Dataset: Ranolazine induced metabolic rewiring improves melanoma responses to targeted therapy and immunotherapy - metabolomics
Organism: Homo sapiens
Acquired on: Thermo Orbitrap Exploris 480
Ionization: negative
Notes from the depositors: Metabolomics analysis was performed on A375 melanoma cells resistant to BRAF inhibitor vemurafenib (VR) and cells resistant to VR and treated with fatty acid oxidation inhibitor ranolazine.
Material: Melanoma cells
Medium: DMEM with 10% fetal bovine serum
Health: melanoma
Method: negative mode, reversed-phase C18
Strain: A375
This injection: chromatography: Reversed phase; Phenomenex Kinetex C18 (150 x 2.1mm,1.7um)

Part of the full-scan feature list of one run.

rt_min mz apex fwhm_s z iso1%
1.86 275.054 8.8e5 6 - -
1.86 514.673 8.6e5 2 2 40
1.87 127.001 2.5e6 17 - -
1.87 112.986 2.2e6 5 1 3
1.87 221.067 7.7e5 5 - -
1.88 141.017 3.5e6 15 - -
1.89 207.106 1.5e6 4 - -
1.92 242.176 4.8e6 2 1 15
1.93 297.153 7.1e6 1 1 17
1.93 315.181 1.5e6 1 1 15
1.94 265.148 1.7e7 1 1 12
1.94 221.121 9.8e6 9 1 11
1.94 207.106 2.2e6 6 - -
1.94 283.104 7.4e5 10 - -
1.96 311.169 1.8e7 2 1 18
1.96 239.067 1.2e6 1 1 11
1.97 309.174 2.7e6 2 1 16
1.97 243.160 8.3e5 2 - -
1.98 353.200 1.9e6 2 1 14
1.99 325.184 1.9e7 2 1 19
1.99 293.179 4.3e6 2 1 14
2.00 116.929 4.4e6 7 - -
2.01 388.253 1.1e6 2 1 34
2.01 599.320 2.3e6 1 1 32
2.01 775.297 2.1e6 2 1 46
2.01 697.342 1.9e6 1 1 33
2.01 400.140 1.7e6 2 - -
2.01 407.187 7.5e5 2 - -
2.01 417.155 5.9e8 2 1 25
2.01 403.140 3.3e8 2 1 24
2.01 393.111 3.6e7 2 1 20
2.01 339.200 2.1e7 1 1 21
2.01 420.130 5.0e6 2 1 23
2.01 202.079 4.1e6 2 1 13
2.01 365.164 3.3e6 15 1 8
2.01 227.399 3.0e6 2 - -
2.01 337.206 2.8e6 1 - -
2.01 715.276 2.4e6 1 1 41
2.01 213.150 2.0e6 2 1 12
2.01 104.289 2.0e6 2 - -
2.01 307.195 1.6e6 1 - -
2.01 429.180 1.5e6 3 - -
2.01 443.142 1.2e6 2 1 36
2.01 199.134 1.1e6 2 - -
2.01 100.785 1.1e6 1 - -
2.01 557.276 9.6e5 1 - -
2.01 251.092 9.3e5 1 - -
2.01 415.234 8.3e5 2 - -
2.01 383.175 7.9e5 13 - -
2.03 473.283 2.0e6 1 1 23
2.03 747.518 1.5e6 9 1 54
2.03 381.232 1.1e6 1 - -
2.04 321.211 9.1e5 1 - -
2.04 257.176 7.6e5 2 - -
2.04 293.176 2.1e6 2 1 19
2.04 419.151 1.0e6 14 - -
2.05 343.213 1.3e6 2 1 20
2.06 289.054 7.9e5 2 1 17
2.09 239.060 2.3e6 2 1 5
2.09 143.108 1.6e6 2 1 10
2.09 299.186 9.6e5 2 1 18
2.09 223.028 7.9e5 2 - -
2.10 863.566 4.6e6 6 1 50
2.10 480.310 1.4e6 4 1 31
2.10 293.176 9.2e5 1 1 22
2.13 465.304 6.6e6 1 1 31
2.13 141.017 1.5e6 2 - -
2.13 239.129 1.5e6 1 1 16
2.14 446.170 1.5e6 15 - -
2.15 227.165 1.2e6 2 1 13
2.17 211.134 1.2e6 2 1 13
2.17 371.244 7.8e5 2 1 30
2.17 157.123 1.1e7 1 1 9
2.17 487.419 2.0e6 1 1 22
2.17 255.197 1.6e6 2 1 18
2.17 889.581 1.1e6 5 1 46
2.17 389.274 9.3e5 16 - -
2.18 488.065 6.8e6 2 1 24
2.18 194.082 1.0e6 1 - -
2.18 551.061 8.2e5 2 1 22
2.19 127.001 8.6e5 5 - -
2.20 83.025 3.2e6 1 - -
2.20 136.892 8.4e5 6 - -
2.20 403.289 8.4e5 21 - -
2.20 468.290 1.2e6 22 1 16
2.20 405.286 7.8e5 2 1 23
2.22 865.503 1.3e6 2 1 66
2.22 454.275 8.2e5 22 1 18
2.22 375.294 4.0e7 18 1 22
2.22 351.203 1.4e7 12 1 14
2.22 365.218 9.5e6 19 1 12
2.22 305.197 7.3e6 18 - -
2.22 467.287 5.7e6 22 - -
2.22 519.391 3.9e6 12 1 28
2.22 134.895 2.7e6 6 - -
2.22 411.170 2.3e6 13 - -
2.22 391.306 1.7e6 40 1 31
2.22 391.315 1.6e6 26 - -
2.22 283.264 1.4e6 27 - -
2.22 171.139 1.3e6 2 - -
2.22 407.265 1.2e6 20 1 21
2.23 313.079 2.3e6 2 - -
2.23 116.929 8.5e6 14 - -
2.23 257.176 1.6e6 1 1 13
2.25 388.156 3.3e6 2 1 29
2.25 127.001 1.0e6 15 - -
2.25 501.435 2.4e6 1 1 31
2.26 171.139 9.9e6 2 1 10
2.26 477.344 1.0e6 2 1 30
2.26 116.929 1.5e7 1 - -
2.27 271.228 9.4e5 2 1 20
2.27 306.201 8.6e5 15 - -
2.27 114.934 8.4e5 3 - -
2.29 117.929 2.6e6 3 - -
2.29 141.017 1.8e6 1 - -
2.29 269.212 1.1e6 3 1 19
2.29 366.221 1.0e6 1 - -
2.30 114.934 1.2e6 2 - -
2.30 366.221 1.1e6 1 - -
2.31 112.986 1.1e6 14 - -
2.32 431.338 5.1e6 4 1 26
2.32 389.309 6.0e7 40 1 23
2.32 116.929 2.6e7 4 - -
2.32 445.354 7.9e6 4 1 27
2.32 453.271 3.9e6 23 - -
2.32 533.406 3.2e6 16 1 31
2.32 341.174 2.5e6 18 - -
2.32 470.261 2.4e6 20 - -
2.32 343.171 2.3e6 2 1 15
2.32 443.242 2.2e6 17 - -
2.32 421.309 2.0e6 4 1 23
2.32 881.519 1.7e6 2 1 49
2.32 425.185 1.7e6 19 1 18
2.32 83.025 1.5e6 2 - -
2.32 158.939 1.4e6 5 - -
2.32 366.222 1.3e6 4 - -
2.33 118.927 7.9e5 3 - -
2.34 185.155 1.1e6 2 1 15
2.35 333.228 1.5e6 2 1 14
2.35 117.929 3.5e6 4 - -
2.35 83.025 1.4e6 2 - -
2.35 165.041 1.4e6 4 - -
2.36 116.929 2.9e7 3 - -
2.36 313.239 1.4e6 2 1 18
2.37 117.929 4.1e6 2 - -
2.37 141.017 2.0e6 6 - -
2.38 881.519 1.5e6 2 1 54
2.38 793.503 1.3e6 3 1 55
2.38 112.986 1.0e6 2 - -
2.38 819.519 6.6e6 2 1 47
2.38 907.534 1.8e6 3 1 63
2.38 114.934 1.6e6 5 - -
2.38 158.939 1.6e6 3 - -
2.40 117.929 3.8e6 1 - -
2.41 116.929 3.3e7 4 1 0
2.41 205.160 1.2e6 1 1 15
2.42 112.986 1.0e6 3 - -
2.42 83.025 1.5e6 2 - -
2.42 250.145 9.1e5 1 - -
2.42 417.286 9.5e5 3 - -
2.43 431.301 1.5e6 3 1 22
2.43 407.257 7.4e5 3 - -
2.43 116.929 3.6e7 2 - -
2.44 114.934 2.0e6 1 - -
2.45 857.519 7.5e6 3 1 48
2.45 117.929 4.6e6 7 - -
2.45 199.170 3.6e6 2 1 12
2.45 529.466 1.2e6 2 1 36
2.46 116.929 3.9e7 2 1 0
2.47 883.534 2.3e7 3 1 52
2.47 98.171 1.2e6 3 - -
2.50 118.927 1.0e6 1 - -
2.50 910.553 8.9e5 4 1 32
2.51 116.929 4.0e7 3 - -
2.51 83.025 1.4e6 4 - -
2.51 909.550 1.8e6 3 - -
2.51 745.503 9.9e5 4 1 47
2.52 807.503 2.6e6 4 1 46
2.54 117.929 4.6e6 2 - -
2.54 83.025 1.9e6 4 - -
2.54 106.041 1.4e6 2 - -
2.54 833.519 5.3e6 4 1 52
2.54 564.344 9.3e5 4 1 42
2.55 771.518 7.7e5 3 1 43
2.55 116.929 4.0e7 3 1 0
2.55 157.052 1.0e6 1 - -
2.55 171.067 9.6e5 1 - -
2.56 158.939 2.4e6 14 - -
2.56 114.934 2.2e6 8 - -
2.56 128.010 9.2e5 5 - -
2.56 361.260 2.7e7 2 1 20
2.56 347.244 8.4e6 2 1 18
2.56 337.215 6.5e6 2 1 18
2.56 401.164 8.7e5 1 1 22
2.56 297.244 7.6e5 3 - -
2.56 510.365 7.5e5 22 - -
2.56 213.186 1.0e6 2 1 16
2.60 116.929 3.6e7 2 - -
2.61 118.927 8.8e5 1 - -
2.62 116.929 3.6e7 1 - -
